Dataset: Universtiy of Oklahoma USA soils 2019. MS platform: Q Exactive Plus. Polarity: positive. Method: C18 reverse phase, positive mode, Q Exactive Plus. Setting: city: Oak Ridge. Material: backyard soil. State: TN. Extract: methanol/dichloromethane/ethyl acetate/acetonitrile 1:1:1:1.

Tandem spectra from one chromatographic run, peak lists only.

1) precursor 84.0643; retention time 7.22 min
56.050   100

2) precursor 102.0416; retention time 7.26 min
56.965   100 / 70.013   13 / 79.018   45 / 88.024   26

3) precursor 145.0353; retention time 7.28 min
60.987   3 / 62.930   42 / 70.992   4 / 84.960   8 / 97.008   9 / 103.956   14 / 120.023   3 / 121.966   100 / 122.019   85 / 145.035   25

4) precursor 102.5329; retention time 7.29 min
50.998   2 / 56.965   100 / 70.013   9 / 79.018   37 / 88.024   16

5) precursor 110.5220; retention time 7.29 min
56.965   8 / 69.045   7 / 72.938   7 / 77.999   12 / 87.004   100 / 88.005   25 / 88.023   9 / 96.009   12 / 97.010   15 / 99.014   8

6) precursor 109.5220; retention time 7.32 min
69.045   3 / 72.938   6 / 77.999   12 / 86.007   4 / 87.004   100 / 90.948   2 / 96.010   10 / 98.014   5

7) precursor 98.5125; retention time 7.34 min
55.055   3 / 56.966   100 / 57.045   18 / 70.066   5 / 76.951   3 / 87.065   3

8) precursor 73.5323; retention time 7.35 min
56.050   100 / 57.034   40 / 61.175   17 / 63.769   14 / 69.952   83 / 69.957   38 / 70.711   18

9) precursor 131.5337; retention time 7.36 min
50.921   2 / 69.070   3 / 86.097   100 / 97.008   3 / 99.004   15 / 122.019   33

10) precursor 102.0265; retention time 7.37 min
56.965   100 / 70.013   12 / 79.018   49 / 88.024   24

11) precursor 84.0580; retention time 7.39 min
56.050   63 / 84.056   100

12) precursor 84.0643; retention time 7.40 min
56.050   100 / 74.029   5

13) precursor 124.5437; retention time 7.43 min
83.061   100 / 84.045   12 / 84.056   18 / 107.061   33

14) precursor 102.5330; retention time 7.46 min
50.940   1 / 56.965   100 / 70.013   12 / 74.097   2 / 79.018   44 / 88.024   19 / 91.028   2

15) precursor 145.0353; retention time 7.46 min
62.930   50 / 78.997   3 / 84.961   2 / 94.073   1 / 97.008   4 / 103.956   14 / 121.966   100 / 122.019   46 / 145.035   11

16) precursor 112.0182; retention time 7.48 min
56.965   9 / 60.085   4 / 77.013   23 / 86.018   8 / 89.002   100 / 91.968   4 / 98.008   59 / 112.018   21

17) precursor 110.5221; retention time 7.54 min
56.966   6 / 69.045   8 / 72.938   8 / 77.999   13 / 87.004   100 / 88.005   37 / 88.024   9 / 96.010   10 / 97.010   19 / 99.014   9

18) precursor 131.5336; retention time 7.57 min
69.071   2 / 86.097   100 / 99.004   11 / 118.064   2 / 122.019   20

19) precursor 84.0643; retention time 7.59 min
56.050   100

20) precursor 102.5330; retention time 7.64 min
56.965   100 / 70.013   12 / 72.067   3 / 79.018   41 / 88.023   18 / 91.028   2 / 99.107   2

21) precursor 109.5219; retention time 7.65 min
67.055   1 / 69.045   6 / 72.938   5 / 74.998   2 / 77.999   13 / 86.007   3 / 87.004   100 / 90.948   3 / 96.010   12 / 98.014   5

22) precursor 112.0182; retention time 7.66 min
56.965   5 / 59.931   5 / 61.052   3 / 77.013   16 / 89.002   100 / 98.008   48 / 100.012   5 / 103.882   4 / 112.018   23

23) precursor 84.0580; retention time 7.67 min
51.915   3 / 56.050   50 / 71.897   4 / 84.056   100

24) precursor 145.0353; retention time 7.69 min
62.930   47 / 72.050   1 / 97.008   2 / 103.956   12 / 121.966   100 / 122.019   19 / 145.035   8

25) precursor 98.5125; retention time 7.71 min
56.966   100 / 57.045   29

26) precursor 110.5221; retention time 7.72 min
56.965   4 / 69.045   9 / 72.938   5 / 77.999   14 / 87.004   100 / 88.005   43 / 90.948   4 / 96.010   10 / 97.010   27 / 99.014   7

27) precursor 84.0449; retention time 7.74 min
56.050   24 / 63.988   1 / 84.045   100

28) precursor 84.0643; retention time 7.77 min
56.050   100

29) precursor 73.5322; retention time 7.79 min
54.193   13 / 56.050   100

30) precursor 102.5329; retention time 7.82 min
56.965   100 / 60.045   2 / 70.013   12 / 79.018   34 / 88.024   15

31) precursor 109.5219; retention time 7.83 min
68.994   3 / 69.045   6 / 72.938   6 / 74.998   3 / 77.999   12 / 86.007   5 / 87.004   100 / 90.948   3 / 96.010   14 / 98.014   10

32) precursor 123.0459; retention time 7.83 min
56.965   100 / 79.018   100 / 80.050   44 / 81.071   41 / 82.066   41 / 88.024   59

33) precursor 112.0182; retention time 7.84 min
59.895   3 / 61.040   4 / 70.066   4 / 77.013   4 / 88.005   7 / 89.002   100 / 98.008   62 / 100.012   5 / 107.013   3 / 112.018   33

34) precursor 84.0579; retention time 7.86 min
56.050   48 / 78.873   3 / 84.056   100

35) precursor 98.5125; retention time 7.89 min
56.965   100 / 57.045   36 / 70.066   14

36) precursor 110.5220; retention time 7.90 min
69.045   12 / 72.938   9 / 77.999   15 / 78.999   4 / 87.004   100 / 88.005   66 / 90.948   4 / 96.010   10 / 97.010   40 / 99.014   8

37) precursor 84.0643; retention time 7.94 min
56.050   100

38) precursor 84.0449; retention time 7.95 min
56.050   25 / 59.061   1 / 69.967   13 / 84.045   100

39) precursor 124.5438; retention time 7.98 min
83.061   100 / 84.045   15 / 84.056   20 / 107.061   24

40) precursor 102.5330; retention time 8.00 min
56.965   100 / 70.013   16 / 79.018   41 / 88.023   14

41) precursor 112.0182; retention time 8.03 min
56.966   3 / 70.066   3 / 77.013   4 / 79.997   3 / 89.002   100 / 97.010   3 / 98.008   65 / 101.011   4 / 107.013   3 / 112.018   20

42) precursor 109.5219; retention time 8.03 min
67.055   1 / 69.045   6 / 72.938   5 / 77.999   15 / 86.007   3 / 87.004   100 / 90.948   3 / 93.045   3 / 96.010   10 / 98.014   9

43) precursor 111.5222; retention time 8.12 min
70.066   4 / 78.999   4 / 88.005   100 / 89.002   49 / 97.010   44 / 98.007   30

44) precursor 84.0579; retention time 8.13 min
56.050   44 / 84.056   100

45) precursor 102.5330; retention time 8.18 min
56.965   100 / 59.061   3 / 60.045   3 / 70.013   9 / 74.097   2 / 79.018   32 / 80.004   2 / 88.024   12

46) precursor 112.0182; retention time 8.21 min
67.089   2 / 70.066   3 / 88.005   4 / 89.002   100 / 95.024   3 / 97.010   4 / 98.008   61 / 101.011   4 / 107.012   3 / 112.018   29

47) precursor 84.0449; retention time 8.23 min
53.949   1 / 56.050   24 / 84.045   100

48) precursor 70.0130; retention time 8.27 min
51.912   95 / 57.269   100

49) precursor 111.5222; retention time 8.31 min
57.935   3 / 70.066   7 / 71.898   3 / 79.000   4 / 88.005   100 / 89.002   44 / 97.010   71 / 98.007   21 / 100.012   3 / 106.015   2

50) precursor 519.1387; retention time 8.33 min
73.047   35 / 91.058   44 / 114.073   19 / 149.045   24 / 167.055   39 / 266.999   16 / 283.031   23 / 299.061   100 / 344.975   23 / 415.037   16

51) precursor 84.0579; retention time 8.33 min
56.050   55 / 84.056   100

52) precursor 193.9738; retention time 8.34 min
58.066   25 / 107.049   14 / 135.044   100 / 176.070   4

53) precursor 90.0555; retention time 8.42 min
68.091   4 / 72.081   100 / 80.912   4 / 90.056   5

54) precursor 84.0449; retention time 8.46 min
56.050   17 / 57.054   2 / 72.104   2 / 84.045   100

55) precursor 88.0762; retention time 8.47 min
66.953   2 / 70.066   35 / 88.076   100

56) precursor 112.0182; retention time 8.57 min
70.066   6 / 88.005   3 / 89.002   100 / 95.061   2 / 97.010   3 / 98.008   58 / 100.012   7 / 101.011   3 / 107.013   5 / 112.018   27

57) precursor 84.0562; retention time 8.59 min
56.050   42 / 57.053   4 / 84.056   100

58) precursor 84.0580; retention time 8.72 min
56.050   43 / 57.054   13 / 84.056   100

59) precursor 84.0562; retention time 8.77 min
56.050   43 / 57.053   6 / 79.906   3 / 84.056   100

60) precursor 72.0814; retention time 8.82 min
55.019   2 / 55.055   39 / 55.483   2 / 57.058   12 / 72.081   100

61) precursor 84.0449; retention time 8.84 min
56.050   27 / 57.053   14 / 59.927   2 / 69.974   14 / 84.045   100

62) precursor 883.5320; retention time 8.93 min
71.930   2 / 83.049   1 / 129.983   2 / 163.112   11 / 203.143   7 / 205.918   1 / 219.174   50 / 261.128   1 / 605.344   2 / 883.529   100

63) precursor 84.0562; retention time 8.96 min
56.050   41 / 57.054   47 / 84.056   100

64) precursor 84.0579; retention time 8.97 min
56.050   43 / 57.053   21 / 73.037   3 / 84.056   100

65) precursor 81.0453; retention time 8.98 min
54.035   100 / 64.064   4 / 79.055   17 / 81.045   78

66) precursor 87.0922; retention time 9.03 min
59.061   9 / 70.066   59 / 71.052   7 / 87.092   100

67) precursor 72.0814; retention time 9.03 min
53.596   1 / 55.019   2 / 55.055   38 / 56.050   1 / 56.777   1 / 57.058   9 / 58.475   1 / 66.653   1 / 72.081   100

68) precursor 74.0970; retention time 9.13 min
56.050   13 / 57.034   2 / 57.071   2 / 74.097   100

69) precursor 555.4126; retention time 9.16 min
145.101   3 / 163.112   7 / 190.123   11 / 236.127   18 / 254.138   23 / 279.157   9 / 331.163   4 / 391.281   62 / 443.289   4 / 555.414   100

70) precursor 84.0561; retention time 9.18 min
56.050   68 / 57.047   14 / 57.054   100 / 67.030   3 / 70.074   9 / 70.078   4 / 84.056   96

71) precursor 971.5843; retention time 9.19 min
203.142   12 / 219.174   34 / 301.177   22 / 369.203   32 / 459.234   11 / 677.386   13 / 733.427   12 / 734.434   13 / 938.586   100 / 971.582   89

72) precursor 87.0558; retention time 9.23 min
59.061   16 / 60.045   3 / 70.066   100 / 87.056   25

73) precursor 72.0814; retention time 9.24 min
53.039   1 / 54.034   1 / 55.019   2 / 55.055   37 / 56.050   1 / 57.058   10 / 72.081   100

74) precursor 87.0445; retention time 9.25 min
59.061   25 / 60.045   5 / 70.066   100 / 87.044   52

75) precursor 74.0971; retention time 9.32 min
56.050   21 / 57.034   2 / 57.071   2 / 74.097   100

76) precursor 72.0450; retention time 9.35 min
53.039   4 / 54.034   3 / 55.019   4 / 55.055   100 / 56.050   4 / 57.058   28 / 66.953   2 / 72.045   47

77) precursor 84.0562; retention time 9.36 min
56.050   53 / 57.054   100 / 67.055   2 / 84.056   62

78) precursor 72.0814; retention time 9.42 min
53.039   1 / 54.035   3 / 55.019   4 / 55.055   33 / 56.050   1 / 57.058   11 / 57.947   1 / 72.081   100

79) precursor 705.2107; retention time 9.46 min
73.047   42 / 91.058   100 / 114.074   26 / 167.055   17 / 225.043   29 / 300.061   20 / 301.060   19 / 356.070   22 / 357.067   22 / 358.065   18

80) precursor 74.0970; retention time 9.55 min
56.050   32 / 57.034   2 / 57.071   2 / 74.097   100

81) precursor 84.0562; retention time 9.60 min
56.050   61 / 57.054   100 / 67.030   1 / 67.055   2 / 84.056   63

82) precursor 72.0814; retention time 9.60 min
54.035   2 / 55.019   3 / 55.055   33 / 56.050   1 / 57.058   10 / 69.467   6 / 70.066   1 / 72.081   100

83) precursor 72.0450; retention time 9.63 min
53.039   3 / 54.035   8 / 55.019   7 / 55.055   100 / 56.050   6 / 57.058   34 / 70.066   2 / 72.045   65

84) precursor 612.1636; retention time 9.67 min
73.047   22 / 91.058   39 / 223.063   42 / 225.043   83 / 227.022   16 / 283.029   20 / 285.010   24 / 297.082   23 / 299.061   100 / 355.069   62

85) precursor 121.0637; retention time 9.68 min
53.039   1 / 54.058   1 / 80.038   2 / 80.050   2 / 81.045   100 / 93.045   2 / 93.070   1 / 94.066   5 / 106.040   5 / 121.064   54

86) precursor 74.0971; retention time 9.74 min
56.050   46 / 57.034   3 / 57.071   2 / 69.885   2 / 74.097   100

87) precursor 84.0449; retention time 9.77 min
56.050   53 / 57.054   100 / 67.030   2 / 67.055   2 / 84.045   65

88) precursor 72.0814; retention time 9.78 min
53.039   1 / 54.035   2 / 55.019   3 / 55.055   28 / 56.050   2 / 57.058   10 / 70.066   1 / 72.081   100

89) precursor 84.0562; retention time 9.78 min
56.050   52 / 57.054   100 / 67.030   3 / 67.055   2 / 84.056   54

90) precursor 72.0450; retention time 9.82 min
53.039   5 / 54.035   7 / 55.019   12 / 55.055   100 / 56.050   7 / 57.058   34 / 70.066   4 / 72.045   64

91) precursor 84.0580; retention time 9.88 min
56.050   55 / 57.054   100 / 67.030   4 / 67.055   3 / 84.056   60

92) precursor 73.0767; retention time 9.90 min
54.494   1 / 56.050   64 / 71.505   3 / 73.077   100

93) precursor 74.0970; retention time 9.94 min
56.050   58 / 57.034   3 / 57.071   2 / 74.097   100

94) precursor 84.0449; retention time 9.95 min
56.050   54 / 57.054   100 / 67.030   4 / 67.055   2 / 84.045   67

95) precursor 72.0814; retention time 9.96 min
53.039   1 / 54.035   1 / 55.019   2 / 55.055   29 / 56.050   2 / 57.058   11 / 70.066   1 / 72.081   100

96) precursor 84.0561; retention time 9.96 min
56.050   52 / 57.054   100 / 67.030   4 / 67.055   3 / 84.056   59

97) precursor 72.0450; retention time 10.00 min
53.039   3 / 54.035   4 / 55.019   12 / 55.055   100 / 56.050   6 / 57.058   37 / 70.066   4 / 72.045   52

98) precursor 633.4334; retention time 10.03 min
74.992   1 / 80.007   1 / 170.836   1 / 409.182   9 / 521.306   12 / 633.431   100

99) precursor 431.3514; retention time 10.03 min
57.071   31 / 71.086   16 / 81.070   10 / 95.086   16 / 137.060   10 / 151.075   35 / 165.091   15 / 167.070   100 / 207.101   17 / 431.349   85

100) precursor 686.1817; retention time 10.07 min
73.047   36 / 91.058   74 / 114.073   29 / 223.063   44 / 225.043   100 / 266.999   25 / 285.009   44 / 299.061   81 / 355.069   91 / 371.100   37
